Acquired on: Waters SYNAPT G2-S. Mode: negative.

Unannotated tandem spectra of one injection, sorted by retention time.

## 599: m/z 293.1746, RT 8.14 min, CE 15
strong (>30%): 293.172
medium (5-30%): 89.025 96.962 98.963 99.926 119.127 136.930 141.915 165.937 183.009 207.177 228.827 232.830 251.839

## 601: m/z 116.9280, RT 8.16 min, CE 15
strong (>30%): 99.926 116.929
medium (5-30%): 50.967 100.922 107.862

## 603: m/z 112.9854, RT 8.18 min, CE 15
strong (>30%): 63.269 99.926 99.930
medium (5-30%): 73.003

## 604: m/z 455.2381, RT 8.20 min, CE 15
strong (>30%): 455.238
medium (5-30%): 96.960
weak (<5%): 98.965 138.909 165.013 298.783 336.742 343.255 357.268 391.277 391.284 436.150 438.704 452.777

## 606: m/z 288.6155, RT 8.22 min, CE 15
strong (>30%): 74.038 95.897 96.961 98.938 101.934 124.008 174.087 212.854 229.159 242.779 252.195 267.035 271.842 275.987

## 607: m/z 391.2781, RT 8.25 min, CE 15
strong (>30%): 175.012 175.017 248.101 305.172 306.173 325.178 325.185 373.228
medium (5-30%): 152.963 176.016 181.916 183.011 220.104 332.746

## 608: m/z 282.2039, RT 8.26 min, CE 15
strong (>30%): 269.082 270.090
medium (5-30%): 157.124 160.086 189.124 192.912 197.027 205.159 223.205 253.049 255.067 267.077 269.042
weak (<5%): 270.079

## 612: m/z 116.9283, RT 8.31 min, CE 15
strong (>30%): 99.925 116.929
medium (5-30%): 100.110 100.925

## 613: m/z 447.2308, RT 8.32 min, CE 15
strong (>30%): 97.932 113.028 218.992 225.154 233.188 242.917 253.218 332.878 357.993 431.240 447.230
medium (5-30%): 276.041

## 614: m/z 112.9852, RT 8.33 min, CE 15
strong (>30%): 99.926
medium (5-30%): 59.842 97.936

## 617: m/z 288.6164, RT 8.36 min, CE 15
strong (>30%): 96.959 97.962 113.018 116.928 121.046 158.870 208.864 209.870 222.109 248.059 259.100 270.834 276.194

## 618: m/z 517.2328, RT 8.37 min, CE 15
strong (>30%): 449.247 450.252
medium (5-30%): 517.231

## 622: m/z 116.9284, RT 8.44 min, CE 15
strong (>30%): 99.925
medium (5-30%): 100.925

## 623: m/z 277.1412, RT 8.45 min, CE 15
strong (>30%): 96.959 117.859 120.992 206.082

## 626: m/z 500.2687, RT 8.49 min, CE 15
strong (>30%): 303.228
medium (5-30%): 99.059 140.012 196.033 211.943 259.242 299.294 304.234 364.871 401.412 412.123 420.097 440.207 500.269

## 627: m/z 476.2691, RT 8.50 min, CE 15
strong (>30%): 279.229
medium (5-30%): 196.036 206.896 280.234 429.292 476.268

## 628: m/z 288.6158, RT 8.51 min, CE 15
strong (>30%): 79.956 119.039 135.082 159.891 161.827 161.908 193.015 199.989 215.126

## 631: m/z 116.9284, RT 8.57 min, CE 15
strong (>30%): 99.926 116.929
medium (5-30%): 60.945 100.114 101.931 102.037 112.151

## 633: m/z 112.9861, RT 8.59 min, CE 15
strong (>30%): 99.925
medium (5-30%): 53.696 100.133

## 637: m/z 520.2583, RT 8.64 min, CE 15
strong (>30%): 152.996
medium (5-30%): 78.959 112.985 340.125 379.991 433.225 449.063 455.211 520.258
weak (<5%): 202.049 227.165 258.047 385.219 503.212

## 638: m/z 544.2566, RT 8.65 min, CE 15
strong (>30%): 152.996
medium (5-30%): 150.981 153.186 206.900 274.886 457.228 458.235 538.462 544.259
weak (<5%): 116.927 190.929 240.025 327.801 457.509

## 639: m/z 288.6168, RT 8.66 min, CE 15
strong (>30%): 96.959 102.127 110.992 176.999 245.947 246.084
medium (5-30%): 98.956 116.938

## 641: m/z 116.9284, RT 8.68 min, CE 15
strong (>30%): 99.926
medium (5-30%): 59.965 64.911 83.932 116.928

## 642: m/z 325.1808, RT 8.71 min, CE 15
strong (>30%): 183.011 184.014 325.180
medium (5-30%): 119.049 170.002 179.048 184.020 185.027 185.117 209.151 258.202 271.761 292.038 313.045

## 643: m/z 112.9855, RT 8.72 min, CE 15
strong (>30%): 99.926

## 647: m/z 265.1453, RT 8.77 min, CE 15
strong (>30%): 96.960 265.144
medium (5-30%): 79.957 98.953 111.043 112.987 152.897 154.012 159.889 232.828

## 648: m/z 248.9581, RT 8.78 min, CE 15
strong (>30%): 154.052 163.025 173.963 185.863 232.828

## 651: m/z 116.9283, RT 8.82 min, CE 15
strong (>30%): 99.925
medium (5-30%): 56.951 65.002 100.927 101.926 109.133 116.928

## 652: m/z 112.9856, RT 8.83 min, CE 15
strong (>30%): 99.925
medium (5-30%): 58.167

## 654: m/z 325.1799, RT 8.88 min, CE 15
strong (>30%): 183.011 325.177
medium (5-30%): 58.960 102.950 119.051 184.049 197.026 218.081 233.155 253.112 312.108
weak (<5%): 100.932 102.934 185.004

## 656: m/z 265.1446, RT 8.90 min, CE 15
strong (>30%): 96.961 156.119 168.155 192.075 265.147
medium (5-30%): 98.975 131.028 133.032 138.910 143.115 161.044 199.801 219.237 223.111

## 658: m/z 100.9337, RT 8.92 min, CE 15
strong (>30%): 100.932

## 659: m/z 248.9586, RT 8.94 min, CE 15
strong (>30%): 130.928 158.057 190.039 233.793 235.012

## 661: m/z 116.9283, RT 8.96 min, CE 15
strong (>30%): 99.925
medium (5-30%): 57.007 81.980 98.135 99.054 116.929

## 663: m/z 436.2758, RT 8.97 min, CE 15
strong (>30%): 378.128 421.275 436.274
medium (5-30%): 152.996 161.033 219.115 269.207 288.984 294.985 307.168 315.251 319.738 337.233 378.190

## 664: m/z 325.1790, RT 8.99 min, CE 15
strong (>30%): 183.011 325.182
medium (5-30%): 101.950 102.949 118.934 119.048 119.858 132.988 168.942 184.017 186.013 197.030 213.018 265.253

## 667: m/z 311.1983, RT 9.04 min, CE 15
strong (>30%): 149.096 183.012
medium (5-30%): 110.955 133.067 146.009 159.893 184.013 185.025 188.082 198.873 243.064 251.234 285.184 311.198

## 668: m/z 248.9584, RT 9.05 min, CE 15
strong (>30%): 116.927 135.020 157.052 191.949 226.070

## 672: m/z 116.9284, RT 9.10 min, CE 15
strong (>30%): 99.926

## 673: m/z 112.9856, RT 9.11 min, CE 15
strong (>30%): 61.436 76.443 83.931 99.924
medium (5-30%): 76.898

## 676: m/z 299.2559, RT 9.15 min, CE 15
strong (>30%): 299.257
medium (5-30%): 83.022 110.114 116.927 188.951 203.992 204.786 212.908 256.282
weak (<5%): 136.080 196.840 198.032 239.136 282.194

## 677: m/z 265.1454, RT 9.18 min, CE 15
strong (>30%): 96.958 160.892 265.144
medium (5-30%): 67.935 96.963 165.090 220.079 229.826

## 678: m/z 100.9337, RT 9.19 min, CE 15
strong (>30%): 93.812

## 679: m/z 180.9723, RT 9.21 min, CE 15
strong (>30%): 114.011 119.051 166.863

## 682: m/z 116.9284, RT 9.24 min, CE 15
strong (>30%): 99.926
medium (5-30%): 51.333 100.925 116.927

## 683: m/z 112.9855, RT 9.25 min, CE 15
strong (>30%): 99.927
medium (5-30%): 67.470 68.833 100.503

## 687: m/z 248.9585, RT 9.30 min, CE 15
strong (>30%): 64.976 76.005 191.005 233.827

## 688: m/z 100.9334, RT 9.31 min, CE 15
strong (>30%): 83.930 100.936

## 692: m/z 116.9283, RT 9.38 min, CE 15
strong (>30%): 99.926
medium (5-30%): 54.309 102.925

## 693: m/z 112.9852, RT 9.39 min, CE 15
strong (>30%): 99.926
medium (5-30%): 81.326 97.932 99.672 100.186

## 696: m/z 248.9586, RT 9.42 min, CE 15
strong (>30%): 52.991 57.049 68.967 107.099 112.840 151.809 166.160 172.010 174.070 182.083 191.217 195.072 204.063 206.021

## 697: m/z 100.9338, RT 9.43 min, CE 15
strong (>30%): 99.925
medium (5-30%): 100.932

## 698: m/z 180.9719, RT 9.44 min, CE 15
strong (>30%): 85.042 101.733 119.042 119.048

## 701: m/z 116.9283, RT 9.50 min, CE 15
strong (>30%): 99.926 116.930
medium (5-30%): 59.086 62.051 71.041 88.976 99.862 100.056 100.122 100.927 101.922 106.934 107.127 109.112

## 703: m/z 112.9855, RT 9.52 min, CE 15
strong (>30%): 99.925
medium (5-30%): 97.930 100.176

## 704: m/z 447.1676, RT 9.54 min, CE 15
strong (>30%): 86.090 100.933 116.927 167.032 236.834 243.062 276.821 287.778 294.830 301.207 311.165 318.050 353.124 431.215

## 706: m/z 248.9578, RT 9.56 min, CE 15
strong (>30%): 50.930 69.919 77.033 86.892 96.933 113.910 139.157 148.097 157.877 159.019 209.932 246.177 246.849
medium (5-30%): 141.178

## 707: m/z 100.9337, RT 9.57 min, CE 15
strong (>30%): 99.926 100.933

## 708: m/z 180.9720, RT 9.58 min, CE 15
strong (>30%): 99.927 100.928 149.336

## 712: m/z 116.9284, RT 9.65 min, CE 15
strong (>30%): 99.925 116.929
medium (5-30%): 83.644 99.930

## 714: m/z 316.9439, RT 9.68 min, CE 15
strong (>30%): 92.921 112.986 116.929 258.789 298.798

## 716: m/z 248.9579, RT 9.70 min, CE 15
strong (>30%): 55.080 60.056 75.058 77.031 83.865 91.946 112.875 192.956 214.881 224.099 230.917 232.821 232.831 236.888

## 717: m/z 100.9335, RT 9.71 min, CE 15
strong (>30%): 84.098 100.933
medium (5-30%): 83.929

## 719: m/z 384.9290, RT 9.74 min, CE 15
strong (>30%): 112.986 116.928 138.909 288.024 340.197
medium (5-30%): 84.937 99.923 100.937 176.933 179.136 180.972 183.010 187.051 272.972

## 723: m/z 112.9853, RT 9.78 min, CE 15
strong (>30%): 97.930 99.924
medium (5-30%): 100.095

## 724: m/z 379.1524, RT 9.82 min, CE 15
strong (>30%): 96.957 99.925 161.991 178.047 183.010 183.952 186.939 202.180 238.834 251.033 254.887 268.805 320.116
medium (5-30%): 127.827

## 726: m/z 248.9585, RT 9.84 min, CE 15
strong (>30%): 97.064 112.982 116.114 121.030 125.014 139.005 148.033 154.196 180.027 211.939 216.248 218.245 239.246 246.239

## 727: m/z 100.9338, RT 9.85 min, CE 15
strong (>30%): 59.473 100.933

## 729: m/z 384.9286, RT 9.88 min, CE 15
strong (>30%): 99.926 100.969 112.982 116.928 120.898 138.910 180.893 181.943 186.938 199.851 204.900
medium (5-30%): 130.043 134.059 160.914

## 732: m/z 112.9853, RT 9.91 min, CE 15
strong (>30%): 99.926

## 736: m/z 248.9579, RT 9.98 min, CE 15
strong (>30%): 86.120 107.051 116.930 119.052 133.041 137.957 157.055 171.847 187.231 199.861 218.967 231.040 236.169 238.884

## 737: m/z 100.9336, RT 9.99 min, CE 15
strong (>30%): 84.933 100.932

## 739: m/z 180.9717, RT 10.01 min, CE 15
strong (>30%): 116.929 119.052 155.036

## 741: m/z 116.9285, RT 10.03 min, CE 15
strong (>30%): 99.926 113.060 116.929
medium (5-30%): 67.045 72.918 74.051 76.932 100.927

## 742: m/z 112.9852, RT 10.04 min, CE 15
strong (>30%): 99.925
medium (5-30%): 55.611

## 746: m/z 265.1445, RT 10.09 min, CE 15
strong (>30%): 265.146
medium (5-30%): 79.957 96.959 96.962 139.973 147.977 169.830 169.932 189.775 206.156 223.040 235.052 241.156 243.005

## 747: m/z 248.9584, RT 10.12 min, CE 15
strong (>30%): 93.015 112.987 116.929 215.073

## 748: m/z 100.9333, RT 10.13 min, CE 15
strong (>30%): 65.488 100.933

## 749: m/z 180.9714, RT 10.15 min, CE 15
strong (>30%): 62.654 141.939 147.892

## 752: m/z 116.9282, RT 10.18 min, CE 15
strong (>30%): 99.925 116.927
medium (5-30%): 58.084 100.926

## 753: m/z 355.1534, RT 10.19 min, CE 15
strong (>30%): 107.048 116.927 347.810 355.156
medium (5-30%): 99.926 102.948 102.955 116.931 117.929 138.912 142.982 187.004 199.848 253.118

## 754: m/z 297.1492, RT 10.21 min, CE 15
strong (>30%): 183.012 297.150
medium (5-30%): 119.049 170.003 184.016
weak (<5%): 197.027

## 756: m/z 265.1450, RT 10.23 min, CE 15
strong (>30%): 96.960 265.145
medium (5-30%): 95.953 117.049 199.851 246.869
weak (<5%): 98.956 104.083 119.038 123.006 185.906 226.106 230.284 253.896

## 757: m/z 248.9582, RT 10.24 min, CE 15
strong (>30%): 106.066 117.929 147.891 169.121 176.974 221.873

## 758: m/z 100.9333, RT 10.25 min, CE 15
strong (>30%): 83.931 100.931

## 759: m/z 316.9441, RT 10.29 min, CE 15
strong (>30%): 112.984 116.933 116.987 118.992 124.076 162.066 200.848 205.073 209.026 220.095 232.144 235.050 258.838 300.797

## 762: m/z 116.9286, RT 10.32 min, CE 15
strong (>30%): 80.271 99.926
medium (5-30%): 52.959 67.261 116.929

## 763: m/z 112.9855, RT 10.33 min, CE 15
strong (>30%): 99.925

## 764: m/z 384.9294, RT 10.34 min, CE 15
strong (>30%): 224.078 289.249 315.013
medium (5-30%): 112.988 166.942 317.807

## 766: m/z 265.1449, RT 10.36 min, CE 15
strong (>30%): 96.960 265.145
weak (<5%): 100.934 197.235 199.855 258.729

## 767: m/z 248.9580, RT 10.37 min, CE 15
strong (>30%): 151.881 168.046 183.134 187.061 205.939
